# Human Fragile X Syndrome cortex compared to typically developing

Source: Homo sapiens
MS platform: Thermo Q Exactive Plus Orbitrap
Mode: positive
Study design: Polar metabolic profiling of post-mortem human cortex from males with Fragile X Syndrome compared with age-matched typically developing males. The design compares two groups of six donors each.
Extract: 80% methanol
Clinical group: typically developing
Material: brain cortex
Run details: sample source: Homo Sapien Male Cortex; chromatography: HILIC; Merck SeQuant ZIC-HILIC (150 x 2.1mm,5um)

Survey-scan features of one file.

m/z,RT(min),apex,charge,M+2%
680.480,1.46,8.4e4,-,-
814.676,1.46,7.0e4,-,-
796.664,1.46,6.9e4,-,-
800.660,1.46,6.9e4,-,-
603.534,1.46,6.0e4,-,-
517.279,1.46,5.4e4,-,-
925.270,1.46,5.2e4,1,-
782.650,1.46,5.1e4,-,-
429.315,1.46,5.0e4,-,-
598.349,1.46,5.0e4,-,-
87.839,1.46,4.9e4,-,-
816.573,1.46,4.8e4,-,-
224.063,1.46,4.2e4,-,-
728.603,1.49,2.4e5,-,-
732.557,1.49,1.4e5,1,-
729.589,1.49,1.4e5,1,-
692.919,1.49,1.2e5,2,-
782.569,1.49,1.1e5,1,-
750.942,1.49,7.2e4,-,-
819.287,1.49,4.4e4,-,-
84.509,1.49,3.8e4,-,-
675.543,1.49,3.5e4,-,-
734.569,1.51,4.4e5,1,12
773.945,1.51,4.4e5,2,-
787.961,1.51,3.3e5,2,-
736.927,1.51,2.3e5,2,-
710.592,1.51,1.4e5,1,-
699.245,1.51,1.1e5,-,-
758.569,1.51,8.1e4,-,-
764.939,1.51,7.8e4,2,-
683.913,1.51,6.4e4,-,-
237.196,1.51,4.6e4,-,-
745.250,1.51,4.2e4,-,-
703.574,1.53,3.3e5,1,-
105.954,1.53,2.8e5,-,-
368.144,1.53,1.6e5,-,-
890.656,1.53,1.2e5,1,-
706.935,1.53,1.1e5,2,-
788.616,1.53,1.1e5,1,-
706.538,1.53,9.8e4,-,-
